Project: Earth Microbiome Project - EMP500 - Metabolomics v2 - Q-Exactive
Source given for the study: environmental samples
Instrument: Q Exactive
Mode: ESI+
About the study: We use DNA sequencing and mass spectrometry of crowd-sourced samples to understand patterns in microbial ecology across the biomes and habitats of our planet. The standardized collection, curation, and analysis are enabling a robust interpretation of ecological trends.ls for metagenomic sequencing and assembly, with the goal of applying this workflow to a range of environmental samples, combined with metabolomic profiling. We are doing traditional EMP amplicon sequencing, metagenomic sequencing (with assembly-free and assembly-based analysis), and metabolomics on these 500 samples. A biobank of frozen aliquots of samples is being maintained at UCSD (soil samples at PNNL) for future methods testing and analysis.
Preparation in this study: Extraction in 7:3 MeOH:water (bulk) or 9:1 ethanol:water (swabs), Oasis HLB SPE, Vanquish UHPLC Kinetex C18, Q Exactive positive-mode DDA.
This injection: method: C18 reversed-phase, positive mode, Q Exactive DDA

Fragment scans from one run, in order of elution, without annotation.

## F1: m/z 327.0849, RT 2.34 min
58.0656; 15 | 115.9642; 16 | 131.9953; 22 | 140.0000; 22 | 140.9848; 19 | 143.0002; 19 | 146.0108; 20 | 152.0005; 16 | 154.0161; 46 | 158.0109; 41 | 164.0003; 74 | 166.0158; 51 | 172.0263; 51 | 175.9853; 52 | 178.0159; 145 | 180.0316; 339 | 182.0472; 999 | 183.9907; 23 | 184.0262; 17 | 184.9980; 51 | 190.0011; 21 | 190.9722; 28 | 198.0055; 36 | 198.0421; 103 | 199.9953; 55 | 200.0577; 626 | 202.0006; 79 | 210.0538; 28 | 211.9963; 15 | 212.0212; 79 | 223.0737; 21 | 224.0225; 18 | 226.0371; 699 | 227.0451; 257 | 283.0951; 47 | 327.0846; 110

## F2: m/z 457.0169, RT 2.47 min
58.0655; 345 | 86.0964; 999 | 457.0164; 168

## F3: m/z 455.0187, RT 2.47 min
58.0655; 313 | 86.0964; 999 | 455.0183; 177

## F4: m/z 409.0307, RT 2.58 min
58.0655; 282 | 86.0964; 999 | 409.0303; 297

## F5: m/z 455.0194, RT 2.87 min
58.0655; 311 | 70.0654; 25 | 86.0964; 999 | 358.1733; 13 | 455.0183; 171

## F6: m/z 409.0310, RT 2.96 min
58.0655; 270 | 86.0964; 999 | 409.0304; 324

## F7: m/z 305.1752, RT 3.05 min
55.0548; 352 | 67.0545; 306 | 69.0701; 271 | 79.0543; 415 | 81.0701; 566 | 83.0492; 315 | 86.0964; 397 | 91.0542; 388 | 93.0699; 468 | 95.0491; 349 | 95.0855; 459 | 105.0698; 649 | 107.0492; 328 | 107.0853; 255 | 109.0648; 466 | 117.0697; 421 | 119.0856; 544 | 121.0650; 336 | 123.0803; 348 | 129.0698; 300 | 131.0856; 400 | 133.0650; 243 | 133.1009; 256 | 135.0805; 315 | 143.0854; 373 | 145.1011; 550 | 147.0804; 346 | 147.1167; 440 | 159.0805; 257 | 159.1168; 267 | 161.0962; 631 | 185.0959; 238 | 187.1112; 256 | 269.1527; 372 | 287.1649; 656 | 305.1750; 999

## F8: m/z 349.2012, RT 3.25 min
57.0339; 120 | 67.0544; 193 | 69.0701; 126 | 79.0544; 205 | 81.0335; 130 | 81.0700; 307 | 86.0964; 208 | 91.0541; 198 | 93.0698; 338 | 95.0490; 149 | 95.0854; 191 | 97.0648; 210 | 105.0698; 243 | 107.0490; 241 | 107.0854; 175 | 109.0645; 304 | 117.0694; 199 | 119.0853; 213 | 121.0648; 239 | 123.0801; 158 | 131.0852; 211 | 133.0645; 170 | 135.0804; 191 | 137.0595; 135 | 145.0644; 153 | 145.1008; 157 | 147.0800; 238 | 149.0961; 148 | 157.1009; 126 | 159.0801; 119 | 161.0961; 170 | 165.0904; 128 | 201.1270; 117 | 313.1797; 225 | 331.1905; 186 | 349.1997; 999

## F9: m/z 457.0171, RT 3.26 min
58.0656; 326 | 70.0654; 20 | 86.0964; 999 | 457.0166; 172

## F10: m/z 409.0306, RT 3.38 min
58.0655; 261 | 86.0964; 999 | 409.0304; 288

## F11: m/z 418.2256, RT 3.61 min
67.0544; 31 | 69.0701; 21 | 79.0543; 46 | 81.0698; 37 | 86.0965; 22 | 91.0542; 37 | 92.0163; 153 | 93.0699; 45 | 95.0489; 14 | 95.0603; 49 | 95.0856; 27 | 105.0700; 26 | 107.0490; 20 | 107.0855; 35 | 109.0647; 16 | 109.1012; 16 | 110.0269; 999 | 112.0227; 15 | 112.0865; 45 | 117.0695; 17 | 119.0853; 28 | 121.1011; 26 | 123.0802; 21 | 129.0696; 18 | 131.0857; 28 | 133.1010; 20 | 135.0802; 23 | 136.0616; 24 | 145.1014; 29 | 149.0961; 15 | 152.0564; 51 | 153.0911; 19 | 157.1010; 23 | 159.1164; 23 | 171.1159; 25 | 382.2067; 37

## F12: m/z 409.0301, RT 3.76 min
58.0656; 276 | 86.0964; 999 | 266.1285; 15 | 409.0305; 270

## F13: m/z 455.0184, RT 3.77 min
58.0655; 327 | 86.0965; 999 | 455.0186; 178

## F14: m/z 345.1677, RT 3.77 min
67.0545; 65 | 69.0700; 55 | 79.0543; 64 | 81.0699; 102 | 86.0962; 57 | 91.0541; 95 | 93.0699; 83 | 95.0491; 61 | 95.0854; 79 | 101.0596; 91 | 105.0698; 69 | 107.0489; 62 | 107.0854; 59 | 109.0647; 92 | 117.0697; 102 | 119.0856; 70 | 121.0646; 105 | 129.0549; 79 | 129.0696; 86 | 131.0854; 88 | 135.0804; 61 | 145.1010; 88 | 147.0804; 58 | 155.0850; 58 | 159.0805; 69 | 159.1167; 103 | 169.1014; 68 | 171.1167; 75 | 173.0960; 63 | 183.1169; 74 | 187.1115; 141 | 201.1273; 62 | 295.1687; 64 | 313.1804; 63 | 327.1568; 154 | 345.1668; 999

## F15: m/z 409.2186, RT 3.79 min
58.0655; 281 | 86.0964; 999 | 409.2197; 163

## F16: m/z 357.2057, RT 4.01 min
67.0545; 434 | 71.0493; 270 | 79.0543; 712 | 81.0699; 707 | 83.0491; 257 | 85.0648; 346 | 86.0964; 305 | 91.0541; 568 | 93.0698; 621 | 95.0490; 274 | 95.0854; 420 | 97.0647; 261 | 105.0697; 545 | 107.0490; 682 | 107.0853; 341 | 109.0646; 492 | 113.0596; 312 | 117.0697; 537 | 119.0853; 472 | 129.0698; 413 | 131.0852; 518 | 133.1010; 302 | 135.0437; 546 | 143.0852; 418 | 145.1008; 394 | 147.0800; 269 | 153.0542; 314 | 157.1006; 327 | 159.0803; 259 | 161.0957; 326 | 169.1006; 298 | 171.1162; 257 | 298.2007; 296 | 321.1852; 245 | 339.1955; 590 | 357.2057; 999

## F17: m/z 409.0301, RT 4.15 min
58.0656; 289 | 86.0965; 999 | 409.0307; 271

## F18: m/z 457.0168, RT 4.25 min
58.0656; 315 | 86.0965; 999 | 457.0166; 161

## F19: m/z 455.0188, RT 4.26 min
58.0656; 313 | 86.0965; 999 | 168.0324; 58 | 169.0359; 15 | 455.0186; 163

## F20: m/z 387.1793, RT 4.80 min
79.0543; 223 | 81.0701; 261 | 91.0543; 274 | 93.0698; 309 | 95.0855; 289 | 107.0854; 275 | 109.0647; 246 | 117.0697; 204 | 119.0855; 269 | 121.0646; 226 | 121.1009; 215 | 131.0855; 251 | 135.0440; 247 | 137.0961; 514 | 145.0649; 200 | 145.1011; 260 | 147.0440; 531 | 149.0960; 221 | 159.0440; 276 | 159.0804; 216 | 161.0595; 230 | 173.0595; 212 | 173.0960; 357 | 187.0753; 347 | 187.1111; 220 | 191.0702; 261 | 197.0963; 267 | 201.0910; 390 | 215.1064; 226 | 225.0912; 593 | 239.1067; 259 | 267.1017; 591 | 295.0969; 388 | 313.1075; 389 | 369.1684; 225 | 387.1768; 999

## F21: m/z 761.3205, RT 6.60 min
55.0546; 15 | 57.0702; 12 | 67.0545; 15 | 69.0337; 24 | 69.0700; 23 | 81.0699; 21 | 83.0855; 19 | 95.0855; 19 | 97.0283; 999 | 97.1010; 12 | 109.1012; 11 | 194.9994; 33 | 219.0001; 14 | 237.0099; 372 | 329.0571; 153 | 353.3045; 98 | 391.0128; 97 | 409.0233; 138 | 761.3215; 11

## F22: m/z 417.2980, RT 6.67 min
57.0703; 67 | 67.0544; 71 | 69.0702; 59 | 81.0700; 70 | 89.0598; 66 | 93.0696; 111 | 95.0854; 145 | 97.0646; 64 | 107.0858; 67 | 114.9506; 56 | 119.0855; 96 | 131.9458; 61 | 133.1012; 81 | 135.0803; 76 | 143.0852; 71 | 145.1010; 121 | 159.1166; 104 | 170.7890; 66 | 171.1332; 64 | 225.0130; 61 | 225.1058; 62 | 250.8361; 67 | 326.3271; 63 | 349.2345; 61 | 360.7818; 69 | 399.2893; 151 | 413.0540; 63 | 417.2965; 999

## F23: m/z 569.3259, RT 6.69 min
67.0545; 491 | 79.0543; 401 | 81.0700; 540 | 93.0698; 668 | 95.0492; 531 | 95.0853; 620 | 105.0698; 756 | 107.0855; 521 | 109.1011; 575 | 119.0854; 966 | 121.1009; 999 | 131.0852; 571 | 133.1010; 587 | 143.0854; 557 | 145.1010; 862 | 146.1177; 371 | 147.1167; 394 | 149.0959; 589 | 155.0852; 429 | 157.1010; 671 | 169.1008; 536 | 171.1167; 731 | 173.1324; 618 | 181.1008; 533 | 183.1166; 702 | 195.1167; 510 | 197.1328; 466 | 198.1398; 408 | 199.1475; 352 | 209.1323; 420 | 211.1481; 722 | 223.1478; 514 | 237.1639; 481 | 238.1714; 549 | 509.2913; 369 | 569.3185; 414

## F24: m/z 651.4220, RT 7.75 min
93.0693; 47 | 202.8095; 45 | 297.1805; 70 | 315.1928; 157 | 339.1899; 58 | 341.2075; 85 | 359.2189; 999 | 401.3329; 49 | 524.4229; 55 | 644.1744; 60 | 651.4213; 666

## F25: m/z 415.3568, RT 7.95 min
57.0702; 68 | 67.0545; 83 | 69.0702; 132 | 81.0700; 126 | 83.0491; 199 | 83.0857; 100 | 91.0541; 57 | 93.0697; 79 | 95.0856; 176 | 105.0696; 99 | 107.0492; 652 | 107.0854; 132 | 109.1010; 107 | 119.0855; 940 | 121.1011; 165 | 123.1165; 81 | 133.1012; 195 | 135.0803; 98 | 135.1165; 64 | 145.1009; 86 | 147.1165; 112 | 149.0954; 57 | 149.1325; 63 | 159.1172; 78 | 161.1326; 105 | 175.1119; 53 | 175.1477; 101 | 177.1284; 60 | 179.1435; 71 | 189.1641; 56 | 191.1428; 89 | 287.2368; 115 | 289.2517; 86 | 369.3520; 55 | 387.3614; 369 | 415.3610; 999

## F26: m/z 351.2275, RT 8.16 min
67.0546; 108 | 69.0701; 70 | 71.0147; 66 | 81.0700; 124 | 93.0697; 142 | 95.0854; 168 | 105.0697; 124 | 107.0845; 102 | 109.1012; 172 | 119.0856; 104 | 121.1013; 167 | 123.1165; 83 | 131.0855; 65 | 133.1008; 94 | 137.0591; 74 | 145.1003; 117 | 159.1163; 70 | 161.1322; 79 | 165.1284; 81 | 179.1044; 78 | 185.1312; 85 | 221.7748; 77 | 259.2042; 103 | 291.2326; 83 | 319.2262; 140 | 333.2788; 151 | 351.2252; 999

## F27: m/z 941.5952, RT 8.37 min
53.0794; 35 | 113.1467; 41 | 119.0330; 37 | 138.0567; 39 | 174.0153; 41 | 179.2034; 43 | 193.9283; 40 | 371.2178; 90 | 431.2405; 178 | 445.3295; 211 | 467.2979; 55 | 473.3240; 286 | 504.6705; 53 | 533.3445; 999 | 841.6035; 52 | 874.4412; 54

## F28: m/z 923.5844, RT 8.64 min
77.0025; 19 | 81.0702; 22 | 95.0856; 28 | 116.1200; 22 | 121.1231; 22 | 166.0352; 23 | 167.9720; 23 | 179.0675; 30 | 205.8815; 27 | 221.1142; 31 | 252.2591; 24 | 305.1707; 43 | 373.2705; 45 | 399.2132; 37 | 413.2285; 57 | 421.6832; 24 | 441.2245; 178 | 445.3282; 155 | 459.2364; 67 | 473.2524; 141 | 473.3221; 999 | 501.2455; 263 | 529.8138; 26 | 665.0602; 29 | 923.5809; 51

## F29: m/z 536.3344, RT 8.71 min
266.7428; 66 | 366.3923; 65 | 436.3210; 77 | 458.3019; 245 | 465.7041; 78 | 474.3343; 75 | 492.3441; 124 | 536.3331; 999

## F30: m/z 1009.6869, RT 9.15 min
119.0641; 43 | 152.0697; 62 | 166.0858; 208 | 178.0868; 87 | 180.1024; 86 | 192.1021; 73 | 284.1647; 48 | 436.3199; 334 | 465.5313; 53 | 496.3425; 999 | 514.3516; 473 | 523.1635; 49 | 775.6203; 52 | 872.4665; 54 | 922.2344; 47

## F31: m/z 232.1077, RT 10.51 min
62.8929; 28 | 83.0604; 318 | 107.0603; 61 | 110.0712; 999 | 130.0989; 28 | 148.0867; 134 | 150.0660; 679 | 222.0843; 31 | 227.0541; 33 | 232.1059; 612

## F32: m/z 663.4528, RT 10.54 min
57.0703; 249 | 91.0734; 46 | 146.8725; 43 | 161.8139; 46 | 280.2611; 51 | 319.7622; 53 | 327.0786; 289 | 383.1406; 529 | 439.2027; 639 | 483.9394; 58 | 495.2661; 999 | 551.3272; 527 | 607.3901; 227

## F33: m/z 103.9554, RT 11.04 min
60.0812; 21 | 62.9294; 999 | 98.9505; 11 | 103.9556; 12

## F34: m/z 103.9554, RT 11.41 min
60.0812; 24 | 62.9294; 999

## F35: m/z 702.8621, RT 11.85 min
90.9766; 491 | 158.9639; 561 | 226.9512; 999 | 294.9375; 40 | 362.9257; 154 | 430.9110; 24

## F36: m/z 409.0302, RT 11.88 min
58.0655; 279 | 86.0964; 999 | 409.0304; 325

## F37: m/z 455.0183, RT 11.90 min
58.0656; 304 | 86.0965; 999 | 455.0185; 170

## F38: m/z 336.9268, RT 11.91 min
64.9778; 999 | 90.9765; 34 | 111.0000; 10 | 158.9643; 11 | 184.8455; 10 | 200.9521; 141

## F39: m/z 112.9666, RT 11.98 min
57.9352; 23 | 58.0655; 32 | 70.9421; 78 | 71.9405; 999 | 72.9373; 185 | 88.9523; 67 | 89.0019; 59 | 89.9508; 205 | 90.0007; 261 | 90.9477; 150 | 98.0073; 33 | 99.0059; 132 | 101.0106; 15 | 102.9558; 20 | 106.9628; 21 | 107.9612; 44 | 108.0113; 10 | 108.9583; 44 | 112.9664; 75

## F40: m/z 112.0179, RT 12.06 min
70.9420; 999 | 88.0043; 12 | 88.9523; 758 | 89.0019; 165 | 95.0603; 41 | 98.0071; 82 | 106.9628; 249

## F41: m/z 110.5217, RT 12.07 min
67.9351; 17 | 68.9354; 12 | 69.9336; 31 | 72.9373; 37 | 77.9989; 133 | 87.0040; 999 | 88.0042; 246 | 90.9476; 47 | 96.0092; 84 | 97.0095; 116 | 99.0136; 11 | 108.9582; 29

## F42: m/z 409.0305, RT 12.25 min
58.0656; 321 | 58.7038; 13 | 74.5931; 13 | 83.7973; 13 | 86.0965; 999 | 129.2323; 14 | 151.3866; 17 | 194.5603; 14 | 227.4490; 18 | 409.0304; 328
